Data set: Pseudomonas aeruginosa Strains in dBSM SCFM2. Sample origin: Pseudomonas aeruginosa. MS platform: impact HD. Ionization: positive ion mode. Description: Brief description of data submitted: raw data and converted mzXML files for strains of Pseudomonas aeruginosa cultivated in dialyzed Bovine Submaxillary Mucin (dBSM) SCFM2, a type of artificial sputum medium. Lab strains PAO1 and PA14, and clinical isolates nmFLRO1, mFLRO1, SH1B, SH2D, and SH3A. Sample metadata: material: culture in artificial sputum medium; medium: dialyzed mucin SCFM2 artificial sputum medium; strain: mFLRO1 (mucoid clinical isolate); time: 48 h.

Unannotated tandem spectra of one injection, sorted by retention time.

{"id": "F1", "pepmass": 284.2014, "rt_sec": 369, "peakList": [[130.0688, 6], [133.0524, 3], [146.0570, 6], [159.0679, 99], [162.0560, 5], [172.0758, 39], [184.0759, 31], [186.0897, 20], [198.0916, 59], [226.1258, 9], [284.2005, 100]]}

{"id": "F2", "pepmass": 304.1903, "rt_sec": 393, "peakList": [[147.0684, 5], [175.0630, 100], [178.0507, 8], [186.0546, 6], [188.0704, 16], [202.0879, 9], [204.0633, 3], [214.0876, 3], [230.1171, 2], [286.1794, 5], [304.1923, 66]]}

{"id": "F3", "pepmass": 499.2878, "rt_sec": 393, "peakList": [[135.0042, 5], [167.9809, 7], [183.1004, 14], [206.0432, 6], [211.1326, 12], [296.2979, 6], [329.1606, 33], [353.2290, 33], [437.2051, 8], [499.2902, 100]]}

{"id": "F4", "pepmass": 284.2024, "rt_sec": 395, "peakList": [[146.0604, 11], [159.0673, 32], [173.0835, 21], [186.0550, 65], [198.0906, 16], [213.0862, 10], [228.0974, 8], [232.0925, 6], [240.1428, 8], [284.2022, 100]]}

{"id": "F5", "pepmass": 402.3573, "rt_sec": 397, "peakList": [[85.1066, 3], [218.9535, 3], [273.1701, 3], [283.2643, 100], [298.3037, 4], [402.3594, 11]]}

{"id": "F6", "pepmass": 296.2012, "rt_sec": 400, "peakList": [[67.0551, 12], [159.0685, 100], [172.0755, 58], [184.0741, 30], [224.1070, 15], [279.1977, 6], [296.2013, 92]]}

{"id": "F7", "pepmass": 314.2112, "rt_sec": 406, "peakList": [[146.0595, 6], [159.0675, 12], [172.0759, 13], [174.0550, 3], [175.0619, 4], [184.0755, 16], [186.0870, 3], [188.0703, 7], [198.0917, 24], [212.1075, 5], [226.1264, 3], [254.1577, 4], [296.1989, 4], [314.2118, 100]]}

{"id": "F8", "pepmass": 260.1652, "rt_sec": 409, "peakList": [[98.9779, 3], [146.0599, 9], [175.0630, 70], [189.0793, 4], [260.1652, 100]]}

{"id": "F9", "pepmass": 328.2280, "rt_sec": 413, "peakList": [[98.9880, 4], [146.0614, 7], [159.0687, 26], [162.0544, 18], [172.0758, 52], [175.0635, 22], [184.0767, 6], [188.0691, 21], [198.0932, 8], [216.1046, 9], [228.1021, 5], [244.1375, 6], [310.3131, 6], [328.2263, 100]]}

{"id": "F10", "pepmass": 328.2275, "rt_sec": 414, "peakList": [[95.0856, 9], [130.0713, 9], [132.0447, 5], [159.0672, 51], [162.0569, 14], [172.0766, 37], [175.0621, 35], [184.0767, 16], [202.0853, 15], [216.1012, 24], [226.1249, 13], [244.1371, 13], [310.3146, 8], [328.2282, 100]]}

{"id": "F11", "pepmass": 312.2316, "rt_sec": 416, "peakList": [[71.0726, 2], [146.0600, 13], [158.0588, 2], [159.0681, 36], [172.0752, 32], [173.0810, 11], [175.0623, 39], [184.0736, 11], [188.0694, 21], [198.0896, 11], [200.1058, 5], [228.1361, 3], [296.3335, 5], [312.2337, 100]]}

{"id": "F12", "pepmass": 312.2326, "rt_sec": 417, "peakList": [[146.0605, 13], [159.0684, 53], [160.0708, 10], [172.0760, 34], [175.0636, 41], [184.0771, 5], [185.0880, 5], [186.0922, 12], [188.0698, 10], [200.1032, 7], [214.0864, 5], [296.3326, 6], [310.2158, 7], [312.2319, 100]]}

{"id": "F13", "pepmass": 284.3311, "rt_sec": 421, "peakList": [[80.9471, 1], [113.0589, 1], [130.0657, 4], [147.0704, 3], [175.0631, 11], [186.0562, 19], [201.0764, 4], [214.0845, 1], [226.1238, 1], [284.3325, 100]]}

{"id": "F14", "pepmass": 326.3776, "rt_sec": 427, "peakList": [[186.2211, 26], [326.3773, 100]]}

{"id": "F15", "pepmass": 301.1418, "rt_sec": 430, "peakList": [[146.0594, 27], [159.0663, 100], [185.0806, 55], [199.0979, 28], [214.0840, 28]]}

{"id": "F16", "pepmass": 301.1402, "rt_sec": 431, "peakList": [[159.0645, 77], [186.0525, 75], [187.0985, 28], [200.0695, 100], [240.2319, 54], [299.2153, 47]]}

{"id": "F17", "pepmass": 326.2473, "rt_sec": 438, "peakList": [[81.0688, 1], [135.0025, 1], [158.0578, 1], [159.0686, 14], [172.0761, 25], [183.0671, 2], [186.2223, 3], [198.0917, 4], [200.1081, 2], [212.1016, 1], [226.1262, 1], [256.1717, 1], [324.2328, 4], [326.2476, 100]]}

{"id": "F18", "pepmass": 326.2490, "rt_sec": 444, "peakList": [[123.0385, 4], [159.0686, 31], [172.0769, 16], [186.2211, 7], [197.0791, 7], [199.1023, 8], [214.1206, 4], [224.2044, 4], [226.2150, 6], [256.1805, 5], [285.2399, 5], [326.2458, 100]]}

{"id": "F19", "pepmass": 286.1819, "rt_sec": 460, "peakList": [[97.9925, 6], [135.0011, 8], [146.0624, 12], [149.1021, 8], [175.0632, 20], [186.0551, 46], [196.0793, 5], [202.0884, 12], [214.0924, 6], [286.1805, 100]]}

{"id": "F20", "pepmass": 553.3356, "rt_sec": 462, "peakList": [[64.9764, 3], [135.0013, 6], [169.0502, 10], [187.0598, 8], [200.9523, 5], [211.1296, 44], [236.9079, 2], [357.1864, 31], [407.2729, 28], [550.6243, 3], [553.3328, 100]]}

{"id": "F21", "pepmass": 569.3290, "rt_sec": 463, "peakList": [[135.0030, 6], [181.0666, 2], [211.1313, 26], [215.1268, 2], [226.9549, 5], [229.0684, 10], [270.9828, 3], [310.8846, 2], [311.3029, 2], [351.1366, 2], [381.2623, 22], [399.1974, 27], [569.3282, 100]]}

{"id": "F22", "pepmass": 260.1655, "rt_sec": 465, "peakList": [[130.0647, 8], [147.0669, 5], [175.0637, 55], [188.0730, 6], [260.1656, 100]]}

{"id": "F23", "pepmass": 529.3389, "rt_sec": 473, "peakList": [[85.0290, 29], [112.0541, 8], [129.0505, 9], [153.1287, 31], [171.0648, 100], [172.0698, 11], [194.0939, 7], [226.9502, 9], [312.2930, 5], [343.2277, 8]]}

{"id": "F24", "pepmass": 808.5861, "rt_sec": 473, "peakList": [[85.0630, 3], [146.9832, 88], [167.1433, 3], [265.2568, 5], [321.2844, 3], [400.1018, 3], [400.1866, 3], [435.9139, 3], [479.8974, 3], [526.3369, 3], [603.5310, 14], [625.5157, 31], [749.5104, 37], [808.5837, 100]]}

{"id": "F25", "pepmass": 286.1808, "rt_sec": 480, "peakList": [[146.0604, 17], [175.0639, 25], [186.0567, 37], [188.0728, 12], [202.0859, 13], [213.1486, 5], [286.1805, 100]]}

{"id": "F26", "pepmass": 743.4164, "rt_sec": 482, "peakList": [[106.9546, 2], [135.0004, 3], [169.0418, 2], [200.9566, 3], [211.1305, 5], [328.3171, 2], [357.1137, 39], [359.1288, 3], [375.1308, 5], [409.2942, 12], [545.2590, 10], [555.3452, 10], [645.3825, 2], [743.4164, 100]]}

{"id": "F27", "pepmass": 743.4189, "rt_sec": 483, "peakList": [[135.0042, 5], [200.9508, 6], [211.0538, 4], [213.9782, 3], [357.1143, 32], [375.1247, 5], [409.2907, 19], [448.1964, 3], [545.2532, 21], [603.5373, 2], [743.4180, 100]]}

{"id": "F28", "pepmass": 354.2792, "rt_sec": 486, "peakList": [[69.0679, 1], [159.0685, 7], [172.0739, 14], [186.0881, 3], [228.1381, 1], [242.1531, 1], [284.2041, 1], [354.2771, 100]]}

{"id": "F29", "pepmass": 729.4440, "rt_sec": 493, "peakList": [[135.0024, 3], [174.9539, 3], [239.1584, 6], [244.9698, 2], [253.0684, 2], [315.1071, 13], [333.1147, 7], [385.2192, 3], [386.0868, 2], [403.1992, 2], [437.3245, 28], [531.2789, 11], [583.3846, 13], [729.4377, 100]]}

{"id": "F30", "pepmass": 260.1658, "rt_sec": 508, "peakList": [[93.0555, 3], [120.1051, 4], [175.0624, 47], [188.0736, 9], [260.1640, 100]]}

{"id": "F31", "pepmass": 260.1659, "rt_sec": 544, "peakList": [[116.0476, 4], [147.0696, 6], [159.0701, 5], [175.0634, 42], [260.1641, 100]]}

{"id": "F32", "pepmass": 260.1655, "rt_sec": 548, "peakList": [[105.0533, 6], [147.0730, 10], [159.0688, 4], [162.0671, 9], [175.0621, 56], [201.1141, 8], [260.1644, 100]]}

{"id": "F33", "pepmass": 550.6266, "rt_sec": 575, "peakList": [[135.0025, 1], [200.9503, 3], [299.3495, 2], [379.2466, 1], [481.2607, 2], [550.6260, 100]]}

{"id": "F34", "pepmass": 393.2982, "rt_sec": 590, "peakList": [[123.0408, 3], [149.0234, 100], [151.0269, 6], [200.9509, 4], [247.1960, 6], [263.0839, 5], [393.3018, 29]]}

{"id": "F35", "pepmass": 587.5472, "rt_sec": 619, "peakList": [[135.0043, 4], [200.9545, 3], [226.9514, 2], [247.1040, 1], [325.0202, 1], [442.2052, 1], [462.3286, 1], [519.2648, 1], [526.0273, 1], [554.3608, 1], [567.0457, 1], [585.4337, 6], [585.5877, 2], [587.5475, 100]]}

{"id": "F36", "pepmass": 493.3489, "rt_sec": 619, "peakList": [[123.0425, 9], [127.1131, 28], [135.0031, 22], [156.1366, 6], [158.9633, 9], [179.0681, 6], [184.8915, 6], [201.1450, 6], [242.2845, 6], [327.2518, 100], [349.2365, 27], [423.2581, 5], [455.3158, 9], [493.3484, 66]]}

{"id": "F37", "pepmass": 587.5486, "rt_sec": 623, "peakList": [[62.9830, 2], [200.9513, 2], [221.1245, 1], [311.1466, 1], [329.1555, 1], [423.3953, 1], [518.8505, 1], [521.4284, 1], [562.0237, 1], [567.3509, 1], [585.2953, 1], [585.4297, 2], [585.5277, 2], [587.5456, 100]]}

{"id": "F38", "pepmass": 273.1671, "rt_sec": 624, "peakList": [[100.0752, 17], [149.1017, 5], [160.0650, 6], [184.8860, 5], [213.2299, 5], [230.1346, 9], [273.1647, 100]]}

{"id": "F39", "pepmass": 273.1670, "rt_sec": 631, "peakList": [[90.9827, 6], [135.0051, 5], [156.0905, 6], [230.1418, 10], [256.2686, 8], [273.1694, 100]]}

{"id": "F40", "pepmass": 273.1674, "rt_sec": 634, "peakList": [[106.0847, 9], [122.1124, 5], [148.0881, 7], [159.0682, 5], [230.1389, 11], [256.2777, 8], [273.1657, 100]]}

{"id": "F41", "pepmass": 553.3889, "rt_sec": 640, "peakList": [[263.1968, 6], [313.1779, 100], [314.1819, 19], [550.6251, 9], [551.6274, 74], [553.3846, 48]]}

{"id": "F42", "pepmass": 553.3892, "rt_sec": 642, "peakList": [[263.1961, 7], [313.1773, 100], [314.1804, 15], [315.1761, 3], [550.6245, 6], [551.6258, 59], [553.3827, 54]]}

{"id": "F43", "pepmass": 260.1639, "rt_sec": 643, "peakList": [[120.1026, 2], [146.0599, 4], [159.0759, 3], [175.0608, 32], [188.0689, 4], [260.1619, 100]]}

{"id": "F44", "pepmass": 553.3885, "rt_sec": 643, "peakList": [[263.1946, 6], [299.3438, 2], [313.1756, 68], [314.1790, 11], [550.6185, 10], [551.6226, 100], [553.3803, 35]]}

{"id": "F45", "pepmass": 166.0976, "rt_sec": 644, "peakList": [[83.0597, 10], [84.0643, 5], [120.0786, 11], [124.0843, 100], [166.0955, 18]]}

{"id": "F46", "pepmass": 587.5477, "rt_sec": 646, "peakList": [[134.9997, 21], [177.1555, 6], [191.0217, 7], [200.9476, 8], [263.1586, 6], [316.1835, 6], [327.2467, 9], [349.2318, 9], [355.2820, 29], [377.2635, 11], [420.7024, 7], [519.2581, 11], [521.3719, 100], [585.4667, 22]]}

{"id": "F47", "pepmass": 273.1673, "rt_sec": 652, "peakList": [[100.0748, 9], [151.0716, 7], [189.1145, 7], [254.2481, 11], [273.1678, 100]]}

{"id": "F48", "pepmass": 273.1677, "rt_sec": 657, "peakList": [[88.0768, 6], [150.0670, 8], [175.0606, 10], [216.1355, 5], [230.1422, 5], [255.1333, 7], [257.2696, 6], [273.1644, 100]]}

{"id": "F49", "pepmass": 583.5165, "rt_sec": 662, "peakList": [[107.9656, 1], [135.0027, 5], [175.0336, 3], [200.9513, 3], [226.9519, 3], [244.9792, 8], [267.0736, 1], [282.2818, 5], [299.2979, 2], [335.1816, 2], [538.5521, 1], [547.3500, 1], [581.5078, 1], [583.5152, 100]]}

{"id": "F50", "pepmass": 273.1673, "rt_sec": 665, "peakList": [[100.0730, 10], [136.0004, 4], [157.0634, 5], [183.0300, 4], [206.0489, 4], [230.1759, 4], [273.1654, 100]]}

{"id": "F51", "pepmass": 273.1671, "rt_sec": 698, "peakList": [[62.9826, 8], [106.0901, 9], [148.0870, 23], [175.0308, 7], [230.1427, 16], [273.1691, 100]]}

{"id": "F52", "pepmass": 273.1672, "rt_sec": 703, "peakList": [[106.0816, 5], [157.0834, 10], [159.0687, 14], [175.0638, 9], [230.1455, 12], [256.2590, 7], [273.1684, 100]]}

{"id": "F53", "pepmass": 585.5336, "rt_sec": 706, "peakList": [[135.0015, 4], [200.9543, 2], [226.9564, 4], [244.9769, 3], [273.1360, 1], [308.2953, 2], [319.2448, 1], [353.1600, 1], [510.8366, 1], [516.2128, 1], [519.2706, 1], [583.3748, 2], [583.8869, 2], [585.5341, 100]]}

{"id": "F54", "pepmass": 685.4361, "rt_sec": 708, "peakList": [[134.9996, 1], [148.1209, 1], [226.9525, 3], [299.1751, 1], [329.1604, 1], [459.2095, 1], [537.3976, 2], [585.4834, 1], [619.8254, 1], [638.3718, 1], [675.0514, 1], [683.5369, 4], [685.4307, 100]]}

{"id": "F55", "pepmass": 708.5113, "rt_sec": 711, "peakList": [[439.1985, 8], [440.2004, 5], [495.2578, 72], [551.3184, 89], [552.3229, 34], [607.3794, 97], [608.3856, 39], [663.4425, 100], [706.8026, 2]]}

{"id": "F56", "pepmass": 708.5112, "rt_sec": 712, "peakList": [[439.1970, 14], [440.2037, 4], [495.2600, 65], [496.2632, 20], [497.2698, 3], [551.3212, 77], [552.3251, 30], [607.3824, 90], [608.3865, 39], [663.4440, 100], [664.4476, 44], [665.4525, 11], [708.5058, 3]]}

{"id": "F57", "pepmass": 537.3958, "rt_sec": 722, "peakList": [[135.0010, 1], [158.9622, 3], [200.9500, 17], [226.9596, 1], [239.1217, 1], [273.1157, 1], [299.3027, 1], [369.2039, 2], [403.1901, 1], [473.2608, 1], [496.2887, 1], [504.3150, 2], [535.4613, 1], [537.3891, 100]]}

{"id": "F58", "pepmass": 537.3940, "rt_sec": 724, "peakList": [[158.9605, 3], [197.0199, 4], [200.9507, 24], [216.9338, 2], [237.1120, 2], [256.2598, 2], [264.2656, 2], [282.2835, 2], [311.2954, 2], [337.0256, 2], [369.2031, 2], [389.2543, 2], [535.2371, 4], [537.3887, 100]]}

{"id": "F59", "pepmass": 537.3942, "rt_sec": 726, "peakList": [[64.9752, 5], [133.1058, 3], [200.9509, 28], [217.0760, 2], [256.2696, 2], [270.9766, 1], [283.2657, 2], [309.1383, 2], [362.9261, 3], [435.7240, 2], [441.2058, 2], [497.2771, 2], [535.4788, 3], [537.3915, 100]]}

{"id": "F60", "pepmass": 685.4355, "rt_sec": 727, "peakList": [[90.9767, 1], [135.0057, 1], [174.9544, 1], [200.9563, 2], [226.9556, 2], [286.9710, 1], [393.7869, 1], [537.4034, 1], [549.4281, 1], [650.4391, 1], [670.6502, 1], [683.2331, 1], [683.4234, 1], [685.4440, 100]]}
